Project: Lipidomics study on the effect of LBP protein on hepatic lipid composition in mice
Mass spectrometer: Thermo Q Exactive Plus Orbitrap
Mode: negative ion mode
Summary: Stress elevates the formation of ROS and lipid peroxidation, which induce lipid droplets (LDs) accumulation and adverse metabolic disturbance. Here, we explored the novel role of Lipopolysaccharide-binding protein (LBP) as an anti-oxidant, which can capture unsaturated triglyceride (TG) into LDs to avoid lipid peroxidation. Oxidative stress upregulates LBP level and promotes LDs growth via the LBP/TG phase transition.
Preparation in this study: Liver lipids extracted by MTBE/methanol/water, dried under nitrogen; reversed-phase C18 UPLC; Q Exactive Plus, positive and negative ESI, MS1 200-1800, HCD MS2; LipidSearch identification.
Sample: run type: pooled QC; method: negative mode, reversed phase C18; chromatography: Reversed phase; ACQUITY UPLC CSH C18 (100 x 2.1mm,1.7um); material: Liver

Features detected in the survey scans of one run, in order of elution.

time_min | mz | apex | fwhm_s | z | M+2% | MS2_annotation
6.65 | 869.5342 | 1.5e6 | 9 | 1 | 18 |
6.84 | 819.5188 | 1.7e7 | 9 | 1 | 15 |
6.91 | 845.5343 | 2.0e6 | 7 | 1 | 16 |
6.96 | 922.5614 | 2.6e6 | 7 | 1 | 19 | PC 44:12, C52H80NO8P [M+HCOO]-
6.98 | 798.5296 | 3.0e6 | 8 | 1 | 14 |
7.07 | 821.5343 | 2.6e6 | 13 | - | - |
7.10 | 816.5403 | 3.1e6 | 7 | 1 | 13 | C42H78NO9P [M+HCOO]-
7.12 | 795.5187 | 9.0e6 | 7 | 1 | 14 |
7.12 | 822.5312 | 6.2e6 | 8 | 1 | - |
7.14 | 588.4671 | 6.8e6 | 7 | 1 | 7 |
7.17 | 769.5028 | 1.8e7 | 7 | 1 | - |
7.19 | 881.5191 | 3.2e6 | 7 | 1 | 16 | PI 38:6, C47H79O13P [M-H]-
7.21 | 824.5451 | 1.0e7 | 7 | 1 | 15 | PC 36:5, C44H78NO8P [M+HCOO]-
7.24 | 834.5085 | 3.5e6 | 7 | 1 | 15 |
7.26 | 848.5450 | 1.5e7 | 10 | 1 | 17 | PC 38:7, C46H78NO8P [M+HCOO]-
7.26 | 898.5609 | 8.6e6 | 7 | 1 | 18 | PC 42:10, C50H80NO8P [M+HCOO]-
7.26 | 655.4222 | 1.5e6 | 6 | 1 | - |
7.28 | 771.5183 | 2.0e7 | 7 | 1 | 13 |
7.31 | 745.5506 | 2.7e6 | 7 | 1 | 12 | SM 34:2;O2, C39H77N2O6P [M+HCOO]-
7.42 | 734.4772 | 2.0e6 | 7 | 1 | - | PE 36:6, C41H70NO8P [M-H]-
7.42 | 806.4979 | 1.6e6 | 25 | 1 | - | PS 38:6, C44H74NO10P [M-H]-
7.44 | 798.5297 | 5.8e6 | 7 | 1 | 13 | PC 34:4, C42H76NO8P [M+HCOO]-
7.47 | 857.5189 | 4.1e7 | 7 | 1 | 15 |
7.47 | 793.5031 | 6.9e6 | 8 | 1 | 24 | PG 38:6, C44H75O10P [M-H]-
7.47 | 231.9313 | 1.5e6 | 11 | - | - |
7.49 | 790.5037 | 1.6e6 | 8 | 1 | - |
7.51 | 874.5606 | 4.0e7 | 8 | 1 | 16 |
7.56 | 810.5087 | 5.8e6 | 7 | 1 | 15 | PE 42:10, C47H74NO8P [M-H]-
7.56 | 821.5339 | 4.1e6 | 7 | 1 | 16 | PG 40:6, C46H79O10P [M-H]-
7.56 | 819.5188 | 2.2e6 | 7 | 1 | - |
7.56 | 818.5563 | 1.8e6 | 7 | 1 | 12 |
7.58 | 760.4926 | 2.4e7 | 7 | 1 | 13 |
7.58 | 824.5454 | 1.7e7 | 7 | 1 | 14 | PC 36:5, C44H78NO8P [M+HCOO]-
7.58 | 883.5345 | 1.0e7 | 8 | 1 | 17 | PI 38:5, C47H81O13P [M-H]-
7.63 | 774.5295 | 1.5e7 | 7 | 1 | 12 | PC 32:2, C40H76NO8P [M+HCOO]-
7.63 | 848.5452 | 9.3e6 | 8 | 1 | - | PC 38:7, C46H78NO8P [M+HCOO]-
7.65 | 833.5192 | 1.2e7 | 8 | 1 | 15 | PI 34:2, C43H79O13P [M-H]-
7.72 | 836.5453 | 7.3e6 | 7 | 1 | 16 | PC 37:6, C45H78NO8P [M+HCOO]-
7.76 | 800.5451 | 4.1e7 | 12 | 1 | 13 | PC 34:3, C42H78NO8P [M+HCOO]-
7.76 | 769.5030 | 9.2e6 | 7 | 1 | 14 | PG 36:4, C42H75O10P [M-H]-
7.76 | 733.5507 | 5.4e6 | 8 | 1 | 10 |
7.76 | 859.5344 | 4.0e6 | 8 | 1 | 15 | PI 36:3, C45H81O13P [M-H]-
7.81 | 850.5606 | 4.6e7 | 7 | 1 | 15 | PC 38:6, C46H80NO8P [M+HCOO]-
7.81 | 786.5085 | 3.7e7 | 7 | 1 | 14 | PE 40:8, C45H74NO8P [M-H]-
7.86 | 824.5456 | 2.6e7 | 8 | 1 | - | PC 36:5, C44H78NO8P [M+HCOO]-
7.86 | 795.5186 | 2.3e6 | 8 | 1 | - | PG 38:5, C44H77O10P [M-H]-
7.88 | 876.5759 | 2.2e6 | 8 | 1 | 15 | PC 40:7, C48H82NO8P [M+HCOO]-
7.90 | 736.4928 | 1.6e7 | 7 | 1 | 13 |
7.90 | 823.5502 | 3.2e6 | 7 | - | - |
7.93 | 760.4925 | 1.5e7 | 7 | 1 | - | C43H72NO8P [M-H]-
7.95 | 745.5031 | 3.3e7 | 8 | 1 | 13 | PG 34:2, C40H75O10P [M-H]-
8.02 | 826.5607 | 9.1e7 | 8 | 1 | 14 |
8.02 | 771.5186 | 8.0e6 | 9 | 1 | - |
8.02 | 894.5479 | 1.5e6 | 11 | 1 | 19 |
8.04 | 748.4920 | 6.7e6 | 8 | 1 | 14 |
8.04 | 812.5466 | 5.9e6 | 7 | 1 | 14 |
8.08 | 871.5345 | 4.2e6 | 7 | 1 | 15 | PI 37:4, C46H81O13P [M-H]-
8.08 | 1191.7706 | 1.5e6 | 6 | 1 | 32 |
8.08 | 915.5997 | 1.5e6 | 6 | 1 | 16 |
8.11 | 712.4927 | 9.3e6 | 8 | 1 | 11 | PE 34:3, C39H72NO8P [M-H]-
8.13 | 762.5082 | 2.4e7 | 7 | 1 | 13 |
8.13 | 773.5339 | 1.1e7 | 7 | 1 | 11 | C42H79O10P [M-H]-
8.15 | 838.5608 | 2.1e6 | 10 | 1 | 15 | PC 37:5, C45H80NO8P [M+HCOO]-
8.17 | 736.4928 | 1.5e7 | 7 | 1 | - |
8.17 | 774.5073 | 2.2e6 | 8 | 1 | 14 | C44H74NO8P [M-H]-
8.20 | 800.5450 | 6.8e7 | 6 | 1 | 14 | PC 34:3, C42H78NO8P [M+HCOO]-
8.22 | 788.5471 | 1.3e7 | 6 | 1 | - |
8.27 | 918.5486 | 1.5e6 | 12 | 1 | - | C48H82NNaO12P-
8.29 | 850.5604 | 5.6e8 | 8 | 1 | 16 | PC 38:6, C46H80NO8P [M+HCOO]-
8.29 | 1656.1226 | 2.1e7 | 7 | 1 | 59 |
8.29 | 212.6401 | 6.4e6 | 8 | 2 | - |
8.29 | 790.5388 | 3.6e6 | 7 | 1 | 17 | C45H77NO8P-
8.29 | 212.8909 | 3.2e6 | 8 | - | - |
8.29 | 212.6467 | 2.7e6 | 8 | 2 | - |
8.38 | 747.5663 | 6.1e7 | 7 | 1 | 11 |
8.38 | 1553.1270 | 2.0e6 | 6 | 1 | 56 |
8.38 | 814.5622 | 1.5e6 | 8 | 1 | - | PC 35:3, C43H80NO8P [M+HCOO]-
8.40 | 1682.1394 | 1.8e6 | 8 | 1 | 38 |
8.42 | 894.5505 | 1.0e8 | 5 | 1 | 16 |
8.42 | 738.5085 | 6.8e7 | 6 | 1 | 11 | PE 36:4, C41H74NO8P [M-H]-
8.42 | 876.5764 | 6.7e7 | 7 | 1 | 16 | PC 40:7, C48H82NO8P [M+HCOO]-
8.42 | 788.5233 | 8.2e6 | 6 | 1 | - |
8.42 | 770.5131 | 8.0e6 | 8 | 1 | 22 |
8.42 | 747.5008 | 5.8e6 | 6 | 1 | 15 |
8.42 | 724.4928 | 5.1e6 | 5 | 1 | 10 | PE 35:4, C40H72NO8P [M-H]-
8.42 | 773.5332 | 4.3e6 | 6 | 1 | - |
8.42 | 709.4820 | 4.3e6 | 8 | 1 | 10 | C40H70O8P-
8.42 | 736.4933 | 4.0e6 | 6 | 1 | - | PE 36:5, C41H72NO8P [M-H]-
8.42 | 909.5507 | 3.4e6 | 9 | 1 | 23 | PI 40:6, C49H83O13P [M-H]-
8.42 | 924.5613 | 3.1e6 | 6 | 1 | 16 |
8.42 | 383.3531 | 2.7e6 | 8 | 1 | - |
8.42 | 812.5240 | 2.6e6 | 6 | 1 | - | PE 42:9, C47H76NO8P [M-H]-
8.42 | 675.5204 | 2.4e6 | 6 | 1 | - |
8.42 | 844.5507 | 2.4e6 | 6 | 1 | - |
8.42 | 799.5500 | 2.1e6 | 8 | - | - | PG 38:3, C44H81O10P [M-H]-
8.42 | 760.4909 | 1.9e6 | 6 | 1 | - | C43H71NO8P-
8.42 | 774.5089 | 1.5e6 | 9 | 1 | - | PE 39:7, C44H74NO8P [M-H]-
8.42 | 782.5345 | 1.5e6 | 6 | 1 | - | C43H78NO9P [M-H]-
8.45 | 762.5081 | 5.5e7 | 6 | 1 | 13 |
8.45 | 838.5390 | 5.8e6 | 5 | 1 | - | PE 44:10, C49H78NO8P [M-H]-
8.45 | 744.4979 | 3.9e6 | 6 | - | - |
8.45 | 950.5770 | 3.7e6 | 6 | 1 | 23 |
8.45 | 745.5027 | 3.3e6 | 6 | 1 | - | PG 34:2, C40H75O10P [M-H]-
8.45 | 531.3498 | 2.9e6 | 6 | 1 | - |
8.45 | 786.5084 | 2.3e6 | 8 | 1 | - | PE 40:8, C45H74NO8P [M-H]-
8.45 | 816.5789 | 1.9e6 | 7 | 1 | - |
8.45 | 720.4978 | 1.7e6 | 5 | 1 | - |
8.46 | 750.5059 | 1.2e7 | 5 | 1 | 12 | PE 37:5, C42H74NO8P [M-H]-
8.49 | 920.5665 | 1.6e7 | 7 | 1 | 16 |
8.51 | 790.5396 | 2.7e7 | 5 | 1 | 15 |
8.51 | 712.4927 | 1.8e7 | 9 | 1 | 11 | PE 34:3, C39H72NO8P [M-H]-
8.51 | 585.3296 | 6.6e6 | 7 | 1 | 18 |
8.51 | 759.5187 | 2.0e6 | 9 | 1 | 17 | PG 35:2, C41H77O10P [M-H]-
8.56 | 776.5456 | 2.7e7 | 7 | 1 | 12 |
8.56 | 902.5929 | 1.7e6 | 5 | 1 | - | PC 42:8, C50H84NO8P [M+HCOO]-
8.56 | 248.9730 | 1.6e6 | 16 | - | - |
8.58 | 834.5290 | 4.4e6 | 19 | 1 | 22 | PS 40:6, C46H78NO10P [M-H]-
8.60 | 766.5405 | 3.1e6 | 8 | 1 | 17 | C43H77NO8P-
8.60 | 821.5350 | 2.0e6 | 7 | 1 | - |
8.60 | 554.4791 | 1.7e6 | 5 | 1 | - | C33H64NO5-
8.62 | 826.5607 | 4.6e8 | 8 | 1 | 15 |
8.62 | 1608.1215 | 1.4e7 | 5 | 1 | 53 |
8.62 | 206.6401 | 5.3e6 | 8 | 2 | - |
8.62 | 206.8908 | 2.6e6 | 8 | - | - |
8.62 | 206.6463 | 2.3e6 | 8 | - | - |
8.64 | 1667.1121 | 2.7e6 | 5 | 1 | - |
8.66 | 885.5501 | 2.1e8 | 6 | 1 | 17 |
8.66 | 1544.0694 | 1.5e7 | 8 | 1 | 45 |
8.66 | 1649.0653 | 2.7e6 | 6 | 1 | 61 |
8.66 | 221.3874 | 2.4e6 | 6 | - | - |
8.68 | 762.5080 | 7.3e8 | 7 | 1 | 13 |
8.68 | 1526.0225 | 2.1e7 | 6 | 1 | 51 |
8.70 | 301.2232 | 2.7e6 | 8 | - | - |
8.70 | 900.5650 | 1.5e6 | 5 | - | - |
8.72 | 1570.0856 | 4.3e6 | 7 | 1 | 54 |
8.72 | 864.5772 | 2.1e6 | 7 | - | - | PC 39:6, C47H82NO8P [M+HCOO]-
8.74 | 852.5763 | 9.6e7 | 6 | 1 | 14 | PC 38:5, C46H82NO8P [M+HCOO]-
8.74 | 870.5492 | 3.9e6 | 11 | 1 | - |
8.74 | 1552.0374 | 2.7e6 | 5 | 1 | 49 |
8.76 | 788.5242 | 2.2e8 | 7 | 1 | 14 |
8.76 | 747.5189 | 6.2e7 | 7 | 1 | 11 |
8.76 | 580.4953 | 6.4e6 | 5 | 1 | - | C35H66NO5-
8.76 | 878.5913 | 2.2e6 | 5 | - | - |
8.78 | 1547.0887 | 6.3e6 | 5 | 1 | 22 |
8.78 | 1520.0698 | 3.8e6 | 8 | 1 | - |
8.78 | 834.5670 | 2.5e6 | 5 | 1 | - |
8.78 | 1584.1203 | 1.8e6 | 7 | 1 | - |
8.80 | 861.5501 | 4.1e6 | 6 | 1 | - | PI 36:2, C45H83O13P [M-H]-
8.82 | 802.5605 | 7.0e8 | 8 | 1 | 14 |
8.82 | 1560.1221 | 3.4e7 | 5 | 1 | 49 |
8.82 | 200.6400 | 7.7e6 | 8 | 2 | - |
8.82 | 742.5396 | 5.9e6 | 6 | 1 | - |
8.82 | 200.8908 | 3.6e6 | 8 | - | - |
8.82 | 200.6460 | 3.6e6 | 8 | 2 | - |
8.82 | 200.8968 | 1.8e6 | 8 | - | - |
8.82 | 896.5655 | 1.6e6 | 9 | 1 | - |
8.84 | 766.5401 | 2.3e6 | 5 | - | - | C43H77NO8P-
8.84 | 699.4968 | 2.1e6 | 10 | 1 | - | C39H73O8P [M-H]-
8.87 | 749.5809 | 2.3e6 | 6 | 1 | - |
8.87 | 794.5357 | 1.6e6 | 8 | - | - | C44H77NO9P-
8.89 | 864.5767 | 8.5e6 | 7 | 1 | 14 | PC 39:6, C47H82NO8P [M+HCOO]-
8.89 | 797.5346 | 5.4e6 | 6 | 1 | 14 | PG 38:4, C44H79O10P [M-H]-
8.89 | 744.5644 | 4.1e6 | 5 | 1 | - |
8.89 | 814.5382 | 2.6e6 | 5 | 1 | - | PE 42:8, C47H78NO8P [M-H]-
8.91 | 1586.1360 | 3.6e6 | 7 | 1 | 60 |
8.91 | 846.5511 | 2.0e6 | 5 | 1 | - |
8.93 | 828.5764 | 1.1e8 | 7 | 1 | 14 |
8.93 | 688.4922 | 2.0e6 | 8 | 1 | - |
8.96 | 810.5292 | 6.8e6 | 34 | - | - |
8.96 | 1496.0702 | 5.6e6 | 7 | 1 | 49 |
8.96 | 1522.0842 | 4.1e6 | 7 | 1 | 46 |
8.98 | 738.5081 | 4.8e8 | 5 | 1 | 12 |
8.98 | 1478.0229 | 1.1e7 | 5 | 1 | 40 | C82H147N2O16P2-
8.98 | 1175.7765 | 5.2e6 | 5 | 1 | 35 |
8.98 | 1221.7822 | 2.2e6 | 5 | 1 | - | C74H109O14-
8.98 | 806.4971 | 2.1e6 | 7 | 1 | - |
8.98 | 836.5813 | 1.9e6 | 7 | 1 | 31 |
9.02 | 811.5329 | 3.5e6 | 34 | 1 | - |
9.02 | 1504.0374 | 3.1e6 | 8 | 1 | 38 |
9.02 | 761.5827 | 1.9e6 | 7 | 1 | - |
9.04 | 840.5765 | 4.0e6 | 7 | 1 | 18 |
9.04 | 776.5206 | 2.3e6 | 7 | 1 | - |
9.04 | 862.5964 | 2.0e6 | 7 | 1 | - | C48H84NO7P [M+HCOO]-
9.07 | 764.5237 | 2.7e8 | 7 | 1 | 13 |
9.07 | 773.5338 | 2.4e7 | 5 | 1 | 14 | PG 36:2, C42H79O10P [M-H]-
9.07 | 887.5658 | 4.7e6 | 7 | 1 | 14 | PI 38:3, C47H85O13P [M-H]-
9.07 | 1530.0539 | 3.8e6 | 5 | 1 | 54 |
9.07 | 606.5107 | 2.2e6 | 5 | 1 | - | C37H68NO5-
9.07 | 832.5112 | 1.6e6 | 8 | 1 | - |
9.09 | 852.5762 | 2.9e7 | 7 | 1 | - | PC 38:5, C46H82NO8P [M+HCOO]-
9.09 | 790.5363 | 6.9e6 | 8 | 1 | 15 |
9.09 | 1548.0986 | 1.7e6 | 7 | 1 | 50 |
9.11 | 829.5800 | 3.7e7 | 6 | 1 | 6 |
9.11 | 810.5669 | 4.9e6 | 6 | 1 | 15 |
9.11 | 797.6042 | 2.4e6 | 5 | 1 | - |
9.11 | 248.9730 | 1.6e6 | 53 | - | - |
9.11 | 896.5656 | 1.6e6 | 8 | 1 | 19 | C48H83NO12P-
9.15 | 714.5081 | 3.4e8 | 7 | 1 | 11 |
9.15 | 746.5135 | 4.9e7 | 7 | 1 | 13 |
9.15 | 1430.0235 | 6.6e6 | 5 | 1 | 41 | C78H147N2O16P2-
